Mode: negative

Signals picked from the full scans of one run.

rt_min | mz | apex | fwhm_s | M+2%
10.22 | 378.771 | 4.1e0 | 5 | -
10.22 | 134.992 | 1.3e1 | 5 | -
10.22 | 216.847 | 7.1e0 | 7 | -
10.23 | 160.845 | 2.6e1 | 8 | -
10.23 | 195.820 | 1.9e1 | 4 | -
10.23 | 217.864 | 1.1e1 | 3 | -
10.23 | 172.830 | 9.1e0 | 4 | -
10.23 | 112.986 | 7.1e0 | 8 | -
10.25 | 405.275 | 1.6e1 | 3 | -
10.25 | 114.938 | 1.3e1 | 7 | -
10.25 | 653.645 | 3.0e0 | 5 | -
10.26 | 100.936 | 2.1e1 | 6 | -
10.26 | 114.935 | 1.7e1 | 6 | -
10.26 | 141.868 | 1.2e1 | 8 | -
10.26 | 178.972 | 9.1e0 | 4 | -
10.26 | 339.200 | 8.1e0 | 5 | -
10.26 | 153.875 | 6.1e0 | 4 | -
10.27 | 127.875 | 3.0e1 | 3 | -
10.27 | 197.811 | 2.3e1 | 9 | -
10.27 | 206.975 | 2.2e1 | 4 | -
10.27 | 164.840 | 1.0e1 | 4 | -
10.27 | 125.880 | 3.7e1 | 3 | -
10.27 | 103.924 | 1.1e1 | 7 | -
10.27 | 207.839 | 1.0e1 | 4 | -
10.28 | 157.869 | 5.6e0 | 3 | -
10.29 | 170.839 | 1.9e1 | 5 | -
10.29 | 134.901 | 1.9e1 | 6 | -
10.29 | 187.856 | 7.5e0 | 4 | -
10.29 | 143.989 | 4.1e0 | 4 | -
10.30 | 102.948 | 2.1e1 | 7 | -
10.30 | 123.908 | 5.1e0 | 5 | -
10.31 | 173.876 | 1.5e1 | 4 | -
10.31 | 265.148 | 9.1e0 | 4 | -
10.31 | 118.990 | 7.7e0 | 5 | -
10.32 | 146.943 | 1.4e1 | 5 | -
10.32 | 103.919 | 1.0e1 | 6 | -
10.32 | 178.978 | 7.1e0 | 9 | -
10.32 | 163.873 | 5.6e0 | 5 | -
10.32 | 104.930 | 4.1e0 | 3 | -
10.33 | 162.845 | 2.8e1 | 11 | -
10.33 | 178.855 | 6.6e0 | 4 | -
10.33 | 134.987 | 1.3e1 | 4 | -
10.33 | 177.858 | 5.1e0 | 4 | -
10.33 | 138.869 | 3.0e0 | 7 | -
10.34 | 134.895 | 2.4e1 | 8 | -
10.35 | 207.847 | 1.2e1 | 3 | -
10.35 | 144.924 | 1.1e1 | 7 | -
10.36 | 117.930 | 2.5e1 | 15 | -
10.37 | 485.286 | 1.1e1 | 7 | -
10.38 | 162.983 | 1.4e1 | 8 | -
10.38 | 209.833 | 5.1e0 | 4 | -
10.38 | 129.942 | 4.1e0 | 6 | -
10.38 | 183.020 | 1.1e1 | 4 | -
10.39 | 118.991 | 5.8e0 | 4 | -
10.39 | 138.869 | 3.0e0 | 7 | -
10.41 | 125.931 | 1.7e1 | 15 | -
10.41 | 103.924 | 1.7e1 | 9 | -
10.41 | 249.158 | 1.2e1 | 4 | -
10.41 | 157.868 | 7.1e0 | 3 | -
10.42 | 100.932 | 2.2e1 | 5 | -
10.42 | 164.841 | 9.1e0 | 6 | -
10.42 | 137.904 | 3.0e0 | 5 | -
10.43 | 118.930 | 1.7e1 | 3 | -
10.43 | 146.939 | 1.4e1 | 4 | -
10.43 | 406.256 | 5.1e0 | 5 | -
10.43 | 125.876 | 3.5e1 | 20 | -
10.43 | 127.874 | 3.0e1 | 9 | -
10.43 | 168.841 | 1.4e1 | 3 | -
10.43 | 173.873 | 1.4e1 | 4 | -
10.44 | 172.834 | 1.4e1 | 8 | -
10.45 | 197.807 | 2.3e1 | 5 | -
10.46 | 197.814 | 2.7e1 | 4 | -
10.46 | 206.974 | 2.3e1 | 6 | -
10.46 | 112.987 | 1.1e1 | 6 | -
10.46 | 176.856 | 6.3e0 | 4 | -
10.47 | 100.936 | 3.0e1 | 4 | -
10.47 | 265.161 | 7.1e0 | 5 | -
10.47 | 135.906 | 6.0e0 | 3 | -
10.48 | 153.874 | 1.3e1 | 3 | -
10.48 | 187.856 | 5.7e0 | 3 | -
10.49 | 405.272 | 2.2e1 | 4 | -
10.49 | 118.994 | 6.1e0 | 7 | -
10.50 | 405.279 | 2.4e1 | 7 | -
10.50 | 195.814 | 2.0e1 | 7 | -
10.50 | 418.978 | 1.5e1 | 6 | -
10.50 | 272.802 | 1.0e1 | 2 | -
10.50 | 179.845 | 8.1e0 | 4 | -
10.51 | 134.897 | 2.8e1 | 12 | -
10.51 | 205.843 | 1.1e1 | 2 | -
10.51 | 135.902 | 9.1e0 | 5 | -
10.51 | 178.980 | 7.7e0 | 5 | -
10.51 | 316.879 | 6.1e0 | 4 | -
10.51 | 118.906 | 3.0e0 | 4 | -
10.53 | 170.838 | 1.4e1 | 7 | -
10.53 | 340.193 | 3.0e0 | 4 | -
10.54 | 129.874 | 9.2e0 | 4 | -
10.54 | 113.927 | 4.1e0 | 5 | -
10.56 | 127.873 | 2.8e1 | 18 | -
10.56 | 102.950 | 2.5e1 | 14 | -
10.56 | 114.941 | 1.4e1 | 3 | -
10.57 | 126.876 | 5.1e0 | 3 | -
10.58 | 162.838 | 2.3e1 | 4 | -
10.58 | 325.186 | 5.1e0 | 5 | -
10.60 | 241.806 | 6.1e0 | 3 | -
10.60 | 405.271 | 2.4e1 | 7 | -
10.60 | 103.920 | 9.2e0 | 4 | -
10.60 | 163.840 | 4.1e0 | 4 | -
10.61 | 160.842 | 2.0e1 | 3 | -
10.61 | 161.857 | 1.4e1 | 9 | -
10.61 | 164.851 | 6.7e0 | 5 | -
10.62 | 162.985 | 1.3e1 | 6 | -
10.62 | 183.016 | 1.1e1 | 10 | -
10.62 | 272.778 | 6.1e0 | 4 | -
10.63 | 141.869 | 1.3e1 | 10 | -
10.64 | 118.995 | 1.3e1 | 8 | -
10.65 | 199.852 | 1.4e1 | 8 | -
10.65 | 217.857 | 6.1e0 | 4 | -
10.66 | 125.878 | 3.6e1 | 17 | -
10.66 | 100.934 | 2.6e1 | 21 | -
10.66 | 125.931 | 1.3e1 | 8 | -
10.67 | 265.147 | 1.6e1 | 3 | -
10.67 | 114.936 | 1.2e1 | 12 | -
10.67 | 118.939 | 5.7e0 | 4 | -
10.68 | 168.835 | 9.4e0 | 7 | -
10.69 | 129.868 | 6.1e0 | 9 | -
10.69 | 188.842 | 6.1e0 | 6 | -
10.70 | 124.890 | 3.0e0 | 5 | -
10.71 | 117.928 | 2.5e1 | 22 | -
10.71 | 102.948 | 2.2e1 | 10 | -
10.71 | 112.985 | 8.5e0 | 8 | -
10.71 | 216.854 | 6.7e0 | 4 | -
10.71 | 151.929 | 3.0e0 | 7 | -
10.71 | 114.940 | 1.0e1 | 4 | -
10.71 | 103.919 | 1.0e1 | 4 | -
10.72 | 170.838 | 1.8e1 | 8 | -
10.72 | 339.210 | 1.1e1 | 5 | -
10.72 | 134.993 | 9.1e0 | 9 | -
10.73 | 199.808 | 1.4e1 | 4 | -
10.73 | 172.875 | 5.8e0 | 3 | -
10.76 | 168.844 | 9.1e0 | 4 | -
10.76 | 151.880 | 7.1e0 | 7 | -
10.76 | 137.010 | 3.6e1 | 43 | -
10.76 | 134.895 | 2.1e1 | 4 | -
10.77 | 180.853 | 5.1e0 | 4 | -
10.78 | 141.869 | 1.2e1 | 10 | -
10.78 | 122.897 | 8.8e0 | 6 | -
10.78 | 184.867 | 6.1e0 | 5 | -
10.79 | 174.881 | 1.2e1 | 4 | -
10.79 | 151.891 | 6.5e0 | 4 | -
10.79 | 112.989 | 5.9e0 | 4 | -
10.80 | 195.817 | 2.3e1 | 3 | -
10.80 | 199.857 | 1.1e1 | 5 | -
10.81 | 117.927 | 2.3e1 | 3 | -
10.82 | 206.971 | 1.3e1 | 8 | -
10.83 | 172.838 | 1.6e1 | 5 | -
10.83 | 172.868 | 1.1e1 | 7 | -
10.83 | 178.982 | 7.8e0 | 8 | -
10.85 | 157.871 | 9.1e0 | 7 | -
10.85 | 146.953 | 7.1e0 | 3 | -
10.85 | 123.904 | 4.1e0 | 2 | -
10.86 | 160.846 | 2.9e1 | 16 | -
10.86 | 103.923 | 1.5e1 | 3 | -
10.87 | 199.808 | 1.6e1 | 7 | -
10.87 | 270.864 | 5.1e0 | 5 | -
10.87 | 199.854 | 1.7e1 | 2 | -
10.87 | 161.865 | 1.6e1 | 3 | -
10.87 | 136.894 | 1.0e1 | 4 | -
10.87 | 205.837 | 8.4e0 | 4 | -
10.87 | 122.891 | 7.1e0 | 9 | -
10.88 | 114.938 | 1.6e1 | 5 | -
10.88 | 146.934 | 1.0e1 | 5 | -
10.88 | 155.874 | 7.1e0 | 8 | -
10.89 | 162.841 | 2.8e1 | 6 | -
10.90 | 405.267 | 2.2e1 | 5 | -
10.91 | 217.859 | 1.0e1 | 5 | -
10.91 | 189.857 | 7.1e0 | 4 | -
10.92 | 418.982 | 1.3e1 | 5 | -
10.92 | 161.861 | 1.2e1 | 3 | -
10.93 | 173.869 | 1.2e1 | 3 | -
10.93 | 141.869 | 1.0e1 | 3 | -
10.93 | 172.840 | 1.6e1 | 4 | -
10.93 | 174.879 | 1.4e1 | 3 | -
10.94 | 179.842 | 7.1e0 | 7 | -
10.94 | 132.906 | 4.1e0 | 6 | -
10.94 | 190.930 | 3.0e0 | 4 | -
10.95 | 197.810 | 3.3e1 | 12 | -
10.95 | 168.841 | 1.7e1 | 9 | -
10.96 | 170.839 | 2.3e1 | 7 | -
10.96 | 134.988 | 1.4e1 | 8 | -
10.98 | 117.930 | 3.4e1 | 17 | -
10.98 | 178.978 | 1.4e1 | 4 | -
10.98 | 172.875 | 7.8e0 | 5 | -
10.99 | 114.939 | 1.6e1 | 12 | -
10.99 | 135.897 | 1.0e1 | 7 | -
11.00 | 125.875 | 4.0e1 | 8 | -
11.00 | 195.813 | 2.5e1 | 14 | -
11.00 | 199.807 | 2.1e1 | 3 | -
11.00 | 118.930 | 1.3e1 | 7 | -
11.01 | 143.871 | 9.1e0 | 3 | -
11.01 | 174.832 | 9.1e0 | 2 | -
11.02 | 112.981 | 5.1e0 | 5 | -
11.03 | 173.874 | 1.1e1 | 6 | -
11.04 | 297.161 | 5.1e0 | 3 | -
11.04 | 127.871 | 2.5e1 | 8 | -
11.05 | 161.871 | 1.3e1 | 4 | -
11.05 | 187.978 | 8.1e0 | 2 | -
11.07 | 172.833 | 1.4e1 | 3 | -
11.07 | 406.282 | 6.1e0 | 4 | -
11.09 | 485.290 | 1.4e1 | 5 | -
11.09 | 153.877 | 9.0e0 | 3 | -
11.09 | 199.854 | 8.1e0 | 4 | -
11.10 | 102.951 | 1.5e1 | 6 | -
11.11 | 103.927 | 8.4e0 | 4 | -
11.12 | 162.841 | 2.8e1 | 12 | -
11.14 | 174.832 | 1.2e1 | 6 | -
11.14 | 146.937 | 1.1e1 | 5 | -
11.14 | 337.224 | 3.0e0 | 5 | -
11.15 | 100.934 | 3.0e1 | 17 | -
11.15 | 160.846 | 2.8e1 | 5 | -
11.15 | 114.934 | 1.9e1 | 11 | -
11.15 | 339.208 | 1.4e1 | 9 | -
11.15 | 122.893 | 8.1e0 | 5 | -
11.15 | 118.995 | 1.1e1 | 6 | -
11.15 | 177.861 | 5.1e0 | 4 | -
11.16 | 195.816 | 2.6e1 | 6 | -
11.16 | 162.982 | 1.2e1 | 6 | -
11.16 | 155.869 | 8.1e0 | 5 | -
11.16 | 112.992 | 5.9e0 | 5 | -
11.17 | 168.840 | 1.0e1 | 5 | -
11.17 | 103.920 | 1.0e1 | 7 | -
11.17 | 182.858 | 4.1e0 | 3 | -
11.18 | 160.851 | 2.8e1 | 7 | -
11.18 | 134.898 | 2.0e1 | 5 | -
11.18 | 183.012 | 1.1e1 | 3 | -
11.19 | 157.869 | 7.1e0 | 5 | -
11.20 | 159.864 | 1.0e1 | 4 | -
11.20 | 186.844 | 4.1e0 | 2 | -
11.20 | 143.994 | 3.0e0 | 5 | -
11.20 | 197.811 | 3.0e1 | 6 | -
11.20 | 172.835 | 1.9e1 | 5 | -
11.21 | 265.151 | 2.1e1 | 5 | -
11.23 | 170.836 | 2.2e1 | 15 | -
11.23 | 206.979 | 1.3e1 | 4 | -
11.24 | 162.988 | 1.1e1 | 5 | -
11.24 | 153.877 | 7.5e0 | 5 | -
11.24 | 119.000 | 6.1e0 | 3 | -
11.25 | 168.845 | 1.4e1 | 3 | -
11.25 | 199.857 | 1.2e1 | 3 | -
11.26 | 206.973 | 1.2e1 | 2 | -
11.26 | 486.279 | 6.1e0 | 4 | -
11.26 | 186.854 | 3.8e0 | 4 | -
11.26 | 137.011 | 3.3e1 | 28 | -
11.26 | 141.875 | 9.1e0 | 6 | -
11.27 | 405.273 | 2.2e1 | 21 | -
11.27 | 174.873 | 1.4e1 | 5 | -
11.27 | 103.923 | 1.0e1 | 2 | -
11.28 | 160.846 | 3.1e1 | 8 | -
11.28 | 102.950 | 2.5e1 | 9 | -
11.29 | 123.909 | 5.1e0 | 7 | -
11.29 | 298.156 | 5.1e0 | 5 | -
11.30 | 127.873 | 2.2e1 | 10 | -
11.30 | 178.871 | 6.1e0 | 5 | -
11.30 | 306.757 | 5.1e0 | 5 | -
11.31 | 172.837 | 1.9e1 | 4 | -
11.31 | 325.194 | 9.1e0 | 4 | -
11.31 | 178.979 | 7.8e0 | 4 | -
11.32 | 159.870 | 1.6e1 | 3 | -
11.32 | 187.979 | 1.1e1 | 2 | -
11.32 | 209.840 | 5.1e0 | 7 | -
11.34 | 162.842 | 1.9e1 | 5 | -
11.36 | 102.946 | 1.6e1 | 4 | -
11.36 | 161.865 | 1.4e1 | 3 | -
11.36 | 293.181 | 5.1e0 | 3 | -
11.37 | 100.934 | 2.7e1 | 13 | -
11.37 | 199.852 | 1.1e1 | 6 | -
11.37 | 146.944 | 1.0e1 | 3 | -
11.38 | 103.923 | 1.1e1 | 8 | -
11.39 | 135.895 | 1.2e1 | 2 | -
11.39 | 112.992 | 7.1e0 | 11 | -
11.39 | 177.853 | 6.0e0 | 4 | -
11.40 | 114.936 | 8.1e0 | 3 | -
11.41 | 146.938 | 1.0e1 | 3 | -
11.42 | 141.873 | 1.4e1 | 4 | -
11.42 | 485.292 | 1.7e1 | 7 | -
11.44 | 195.815 | 2.5e1 | 4 | -
11.44 | 205.845 | 7.1e0 | 8 | -
11.45 | 172.832 | 2.0e1 | 6 | -
11.45 | 134.988 | 1.2e1 | 6 | -
11.48 | 127.876 | 2.0e1 | 5 | -
11.48 | 162.988 | 1.9e1 | 4 | -
11.48 | 297.155 | 1.7e1 | 12 | -
11.48 | 168.839 | 1.5e1 | 7 | -
11.48 | 178.983 | 1.2e1 | 5 | -
11.48 | 190.926 | 7.1e0 | 6 | -
11.48 | 486.293 | 4.1e0 | 5 | -
11.49 | 114.932 | 1.2e1 | 4 | -
11.50 | 405.274 | 2.2e1 | 7 | -
11.50 | 198.866 | 4.1e0 | 6 | -
11.51 | 172.837 | 1.7e1 | 4 | -
11.52 | 118.995 | 9.1e0 | 7 | -
11.53 | 100.935 | 2.8e1 | 4 | -
11.53 | 170.840 | 2.0e1 | 6 | -
11.53 | 199.807 | 1.6e1 | 4 | -
11.53 | 146.937 | 8.1e0 | 7 | -
11.53 | 179.838 | 5.1e0 | 4 | -
11.54 | 114.939 | 1.2e1 | 5 | -
11.55 | 197.810 | 2.6e1 | 7 | -
11.55 | 123.908 | 6.1e0 | 4 | -
11.56 | 309.176 | 6.1e0 | 5 | -
11.57 | 160.849 | 3.1e1 | 5 | -
11.57 | 164.851 | 9.1e0 | 3 | -
11.57 | 183.853 | 4.1e0 | 6 | -
11.57 | 118.019 | 3.0e0 | 3 | -
11.58 | 136.894 | 1.2e1 | 3 | -
11.59 | 170.837 | 2.6e1 | 3 | -
11.59 | 183.018 | 1.3e1 | 6 | -
11.59 | 141.871 | 1.1e1 | 5 | -
11.59 | 157.869 | 7.1e0 | 4 | -
11.59 | 129.881 | 3.0e0 | 5 | -
11.59 | 112.986 | 8.5e0 | 6 | -
11.60 | 114.935 | 1.4e1 | 10 | -
11.60 | 162.986 | 1.1e1 | 4 | -
11.61 | 168.842 | 1.9e1 | 3 | -
11.61 | 815.491 | 1.0e1 | 4 | -
11.61 | 309.189 | 6.1e0 | 3 | -
11.61 | 165.867 | 4.1e0 | 6 | -
11.62 | 199.811 | 1.7e1 | 4 | -
11.62 | 178.983 | 1.0e1 | 6 | -
11.62 | 122.894 | 8.5e0 | 6 | -
11.63 | 160.843 | 3.4e1 | 6 | -
11.63 | 405.272 | 3.0e1 | 5 | -
11.63 | 102.950 | 2.3e1 | 24 | -
11.63 | 129.866 | 4.1e0 | 3 | -
11.64 | 134.897 | 2.7e1 | 24 | -
11.64 | 103.924 | 6.3e0 | 4 | -
11.64 | 172.831 | 1.9e1 | 5 | -
11.64 | 112.983 | 1.0e1 | 3 | -
11.66 | 199.854 | 1.2e1 | 8 | -
11.67 | 311.179 | 1.1e1 | 5 | -
11.67 | 200.853 | 1.0e1 | 5 | -
11.68 | 125.875 | 2.4e1 | 4 | -
11.68 | 206.971 | 1.5e1 | 5 | -
11.68 | 174.830 | 1.3e1 | 7 | -
11.69 | 170.839 | 2.0e1 | 8 | -
11.70 | 125.932 | 1.2e1 | 5 | -
11.71 | 195.813 | 2.1e1 | 13 | -
11.71 | 199.810 | 1.7e1 | 6 | -
11.71 | 145.937 | 9.4e0 | 3 | -
11.72 | 118.934 | 1.5e1 | 6 | -
11.73 | 216.857 | 8.1e0 | 3 | -
11.73 | 217.868 | 6.1e0 | 4 | -
11.74 | 134.895 | 2.5e1 | 7 | -
11.74 | 178.979 | 1.1e1 | 8 | -
11.74 | 183.019 | 8.0e0 | 2 | -
11.75 | 112.990 | 1.0e1 | 4 | -
11.75 | 123.899 | 6.1e0 | 3 | -
11.75 | 172.833 | 1.9e1 | 4 | -
11.75 | 141.868 | 9.9e0 | 9 | -
11.75 | 176.867 | 4.0e0 | 3 | -
11.77 | 162.843 | 3.5e1 | 19 | -
11.77 | 314.746 | 5.1e0 | 4 | -
11.78 | 339.213 | 1.0e1 | 3 | -
11.79 | 160.848 | 2.3e1 | 4 | -
11.79 | 134.993 | 9.5e0 | 4 | -
11.79 | 178.987 | 9.1e0 | 5 | -
11.79 | 153.875 | 8.6e0 | 5 | -
11.80 | 197.811 | 3.7e1 | 7 | -
11.80 | 199.858 | 1.4e1 | 6 | -
11.80 | 127.871 | 2.2e1 | 7 | -
11.80 | 135.900 | 8.1e0 | 7 | -
11.81 | 173.879 | 1.3e1 | 5 | -
11.82 | 162.839 | 2.3e1 | 10 | -
11.82 | 145.933 | 8.3e0 | 4 | -
11.83 | 195.815 | 2.3e1 | 7 | -
11.83 | 161.851 | 6.1e0 | 5 | -
11.83 | 178.997 | 4.1e0 | 5 | -
11.84 | 485.290 | 1.6e1 | 5 | -
11.84 | 206.973 | 1.6e1 | 4 | -
11.84 | 134.991 | 1.0e1 | 5 | -
11.84 | 179.852 | 6.1e0 | 5 | -
11.85 | 125.928 | 1.4e1 | 5 | -
11.85 | 113.927 | 6.3e0 | 4 | -
11.86 | 125.875 | 3.8e1 | 35 | -
11.86 | 137.011 | 3.1e1 | 16 | -
11.86 | 127.875 | 2.1e1 | 9 | -
11.86 | 112.989 | 6.1e0 | 5 | -
11.86 | 157.870 | 6.1e0 | 4 | -
11.86 | 123.901 | 5.1e0 | 4 | -
11.87 | 741.486 | 7.1e0 | 3 | -
11.87 | 181.851 | 5.1e0 | 4 | -
11.88 | 102.947 | 1.7e1 | 6 | -
11.89 | 195.819 | 2.2e1 | 5 | -
11.90 | 311.171 | 1.4e1 | 8 | -
11.91 | 265.148 | 3.4e1 | 5 | -
11.92 | 197.810 | 2.4e1 | 5 | -
11.92 | 168.840 | 1.9e1 | 20 | -
11.94 | 178.973 | 9.1e0 | 5 | -
11.95 | 118.931 | 1.1e1 | 7 | -
11.95 | 123.904 | 9.1e0 | 4 | -
11.96 | 134.897 | 3.4e1 | 18 | -
